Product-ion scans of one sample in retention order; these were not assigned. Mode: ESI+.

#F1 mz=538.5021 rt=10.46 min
strong (>30%): 498.493 507.500
medium (5-30%): 245.933 247.935 250.912 451.491 452.021 475.285 489.845 498.237 498.715 508.001 516.512 519.014

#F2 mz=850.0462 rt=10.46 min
strong (>30%): 245.940 807.999
medium (5-30%): 182.968 212.917 247.931 248.926 339.938 451.949 627.187 675.851 675.966 807.902 809.001 850.051

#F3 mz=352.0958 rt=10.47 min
strong (>30%): 329.078
medium (5-30%): 143.960 155.975 214.038 218.995 273.023 285.075 285.858 287.029 289.848 327.082 330.080 331.082 347.109

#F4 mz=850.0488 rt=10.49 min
strong (>30%): 808.003
medium (5-30%): 169.099 236.960 245.932 246.923 248.912 342.913 360.928 411.943 543.992 675.981 695.989 809.003 850.050

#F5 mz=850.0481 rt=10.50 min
strong (>30%): 807.999
medium (5-30%): 149.954 175.985 181.961 228.883 245.934 246.920 379.019 610.327 643.994 675.991 808.999 810.023 850.036

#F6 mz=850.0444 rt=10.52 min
strong (>30%): 808.001
medium (5-30%): 175.990 212.914 245.938 248.914 319.924 411.943 432.932 675.978 711.911 809.008 809.079 810.000 850.052

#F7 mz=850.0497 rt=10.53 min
strong (>30%): 808.001
medium (5-30%): 175.987 185.964 231.913 245.939 315.939 563.964 643.997 782.712 807.889 809.011 850.053
weak (<5%): 248.925 809.999

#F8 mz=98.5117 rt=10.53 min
strong (>30%): 87.004 96.008
medium (5-30%): 78.001 90.946
weak (<5%): 83.048 88.008 89.934

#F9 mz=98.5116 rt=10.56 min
strong (>30%): 87.003 96.010
medium (5-30%): 95.011
weak (<5%): 77.002 78.000 80.014 86.006 88.953 90.947 97.001

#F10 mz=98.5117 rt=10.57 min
strong (>30%): 87.003 96.009
medium (5-30%): 90.948 95.012
weak (<5%): 77.995 86.006 87.082 88.002 88.023 88.955 97.009

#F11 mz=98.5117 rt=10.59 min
strong (>30%): 87.004 96.009
medium (5-30%): 90.946 95.010 97.009
weak (<5%): 79.018 86.005 87.057 88.024 96.043

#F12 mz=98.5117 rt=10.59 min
strong (>30%): 87.004 96.009
medium (5-30%): 86.006 97.010
weak (<5%): 77.999 79.018 88.022 89.948 90.947 94.015 95.011 95.067 96.946

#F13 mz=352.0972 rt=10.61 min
strong (>30%): 329.076
medium (5-30%): 92.048 166.125 210.130 227.013 285.090 287.035 295.880 297.057 317.853 327.081 338.864 348.109 348.883

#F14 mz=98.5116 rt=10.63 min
strong (>30%): 87.004 96.009
medium (5-30%): 86.005
weak (<5%): 77.995 88.006 90.948 95.014 97.010

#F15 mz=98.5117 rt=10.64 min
strong (>30%): 87.004 96.009
medium (5-30%): 86.004 97.010
weak (<5%): 78.001 90.949 96.129

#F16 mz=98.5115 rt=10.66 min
strong (>30%): 87.004 96.009
medium (5-30%): 77.999 87.025 95.012 97.010
weak (<5%): 77.001 86.006 90.951 96.095

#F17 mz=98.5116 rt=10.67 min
strong (>30%): 87.003 96.007
medium (5-30%): 85.001 86.007 89.957 95.015
weak (<5%): 87.076

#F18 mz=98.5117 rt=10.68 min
strong (>30%): 87.004 96.009
medium (5-30%): 77.997
weak (<5%): 87.877 88.004 88.950 90.948 95.010 95.946 96.109

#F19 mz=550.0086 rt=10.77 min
strong (>30%): 133.968 247.933 526.990
medium (5-30%): 115.958 149.988 151.975 246.926 250.908 265.945 321.926 413.943 453.934 472.022 496.460

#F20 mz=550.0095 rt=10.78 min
strong (>30%): 115.961 133.969 247.931 526.979
medium (5-30%): 134.016 149.988 151.981 223.925 243.937 321.927 433.933 442.480 528.129 536.988

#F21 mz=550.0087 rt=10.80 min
strong (>30%): 133.970 151.983 526.993
medium (5-30%): 115.959 247.927 250.919 260.862 321.934 382.335 431.503 440.462 470.978 507.502 527.494

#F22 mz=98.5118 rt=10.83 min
strong (>30%): 87.004 96.009
medium (5-30%): 89.919 90.946 95.012
weak (<5%): 86.004 94.946

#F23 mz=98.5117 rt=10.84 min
strong (>30%): 87.004 96.009
medium (5-30%): 90.948 95.006 96.077
weak (<5%): 86.001

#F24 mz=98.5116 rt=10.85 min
strong (>30%): 87.004 96.010
medium (5-30%): 88.952 90.947 95.010 97.008
weak (<5%): 81.019 88.021

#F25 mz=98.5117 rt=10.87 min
strong (>30%): 87.004 96.009
medium (5-30%): 82.059 90.100 95.012

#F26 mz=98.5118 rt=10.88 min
strong (>30%): 87.004 96.008
medium (5-30%): 86.003 91.951 97.011
weak (<5%): 90.939

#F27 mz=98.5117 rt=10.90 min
strong (>30%): 87.002 96.009
medium (5-30%): 77.998 86.006 88.004 90.928 95.014 97.006

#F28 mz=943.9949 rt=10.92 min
strong (>30%): 943.989
medium (5-30%): 439.768 476.188 516.728 565.946 576.840 620.315 647.704 825.922 876.160 894.451 912.466 921.462 941.499

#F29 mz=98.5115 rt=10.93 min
strong (>30%): 87.004 96.010
medium (5-30%): 86.007 87.024 88.079
weak (<5%): 90.946 96.109 96.126

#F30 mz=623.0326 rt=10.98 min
strong (>30%): 245.939 246.922 247.934 287.947 623.028
medium (5-30%): 241.942 331.956 351.960 393.969 413.973 455.990 475.999 477.992 558.014

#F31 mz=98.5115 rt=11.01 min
strong (>30%): 87.003 96.010
medium (5-30%): 95.008
weak (<5%): 90.947

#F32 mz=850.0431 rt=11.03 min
strong (>30%): 808.000
medium (5-30%): 161.981 246.918 246.940 299.918 312.973 320.916 495.207 563.969 583.978 675.978 760.493 808.996 850.052

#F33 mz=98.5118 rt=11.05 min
strong (>30%): 87.004 96.009
medium (5-30%): 77.998 90.949
weak (<5%): 95.013

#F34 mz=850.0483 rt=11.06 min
strong (>30%): 807.997
medium (5-30%): 245.935 246.920 247.934 264.940 297.929 451.949 644.005 653.850 675.982 693.988 807.870 809.007 850.047

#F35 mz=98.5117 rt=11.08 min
strong (>30%): 87.004 96.008
medium (5-30%): 82.997
weak (<5%): 77.002 77.994

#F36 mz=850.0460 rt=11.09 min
strong (>30%): 807.998
medium (5-30%): 153.985 161.043 228.903 245.932 247.939 385.811 555.842 563.971 577.952 583.984 675.983 808.958 809.019

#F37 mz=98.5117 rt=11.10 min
strong (>30%): 87.003 96.009
medium (5-30%): 79.018 86.007 90.950 95.011 96.058 97.008

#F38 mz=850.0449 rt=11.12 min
strong (>30%): 808.002
medium (5-30%): 155.015 227.920 243.927 245.941 246.931 247.930 286.156 431.952 675.982 693.982 790.005 809.004 850.041

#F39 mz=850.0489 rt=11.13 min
strong (>30%): 808.005
medium (5-30%): 153.987 245.909 245.937 246.923 520.317 627.812 644.014 655.971 675.979 681.576 808.990 809.037 850.038

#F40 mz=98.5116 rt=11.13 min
strong (>30%): 87.003 96.009
medium (5-30%): 86.894 90.941 95.014 96.077

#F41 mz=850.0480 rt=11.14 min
strong (>30%): 807.997
medium (5-30%): 211.146 246.923 247.018 248.886 319.935 331.405 332.925 451.956 559.511 703.873 733.568 807.854 809.009

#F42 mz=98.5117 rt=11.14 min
strong (>30%): 87.004 96.009
medium (5-30%): 78.006 84.003 88.023 90.943

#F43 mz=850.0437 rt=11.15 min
strong (>30%): 807.999
medium (5-30%): 245.938 246.924 451.948 471.962 491.576 583.958 608.322 630.066 636.693 675.977 711.896 809.005 850.049

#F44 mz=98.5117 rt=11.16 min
strong (>30%): 87.004 96.009
medium (5-30%): 86.001 87.022 88.004
weak (<5%): 88.948 90.947

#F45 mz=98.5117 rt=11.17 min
strong (>30%): 87.005 96.009
medium (5-30%): 77.997 88.003 90.948 95.012 97.011
weak (<5%): 81.934 86.007

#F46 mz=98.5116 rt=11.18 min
strong (>30%): 87.004 96.009
medium (5-30%): 78.995 88.017 90.945 92.948

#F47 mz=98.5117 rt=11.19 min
strong (>30%): 87.003 96.009
medium (5-30%): 86.984 91.950 95.011 97.008
weak (<5%): 77.000

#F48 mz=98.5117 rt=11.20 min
strong (>30%): 87.003 96.008
medium (5-30%): 74.977 77.999 80.974 86.004 90.946
weak (<5%): 82.026

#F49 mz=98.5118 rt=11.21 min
strong (>30%): 87.005 96.010
medium (5-30%): 80.012 90.947 95.011 97.010

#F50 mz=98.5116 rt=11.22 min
strong (>30%): 87.003 96.009
medium (5-30%): 88.951 90.948 95.014

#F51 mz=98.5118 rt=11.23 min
strong (>30%): 87.004 96.008
medium (5-30%): 77.999 90.945 91.939 94.005 95.009 97.008
weak (<5%): 77.986

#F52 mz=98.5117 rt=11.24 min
strong (>30%): 87.004 96.009
medium (5-30%): 77.997 95.007 96.117
weak (<5%): 86.974 87.069 90.941 97.010

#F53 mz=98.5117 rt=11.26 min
strong (>30%): 87.004 96.009
medium (5-30%): 86.009
weak (<5%): 88.950 90.978 95.987

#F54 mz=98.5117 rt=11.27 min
strong (>30%): 87.003 96.009
medium (5-30%): 86.004
weak (<5%): 81.036 90.877 90.947 96.085 97.007

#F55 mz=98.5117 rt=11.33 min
strong (>30%): 87.003 96.009
medium (5-30%): 86.004 90.944 91.950 94.996
weak (<5%): 87.112 95.029 95.130 96.030 97.007

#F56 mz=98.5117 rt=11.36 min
strong (>30%): 87.004 96.009
medium (5-30%): 77.998 95.012 97.009
weak (<5%): 86.006 90.946 91.057 91.948 96.071

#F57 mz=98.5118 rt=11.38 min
strong (>30%): 87.004 96.009
medium (5-30%): 95.010
weak (<5%): 86.007 90.949

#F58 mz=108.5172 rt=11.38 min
strong (>30%): 87.004 96.009
medium (5-30%): 86.007 95.011 105.015
weak (<5%): 77.999 82.992 87.067 88.004 90.902 95.868 97.009 104.018 106.015

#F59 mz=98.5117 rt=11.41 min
strong (>30%): 87.003 96.010
medium (5-30%): 86.002 86.081 90.947 92.952 96.092
weak (<5%): 77.999 89.099 95.012 97.008

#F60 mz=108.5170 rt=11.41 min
strong (>30%): 87.003 95.011 96.009
medium (5-30%): 77.998 86.006 99.015 104.016 105.014
weak (<5%): 88.118 90.021 90.043 90.902 97.944 106.013

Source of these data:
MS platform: maXis 4G
This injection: run type: blank
Data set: AMG Bloom Attack
Repository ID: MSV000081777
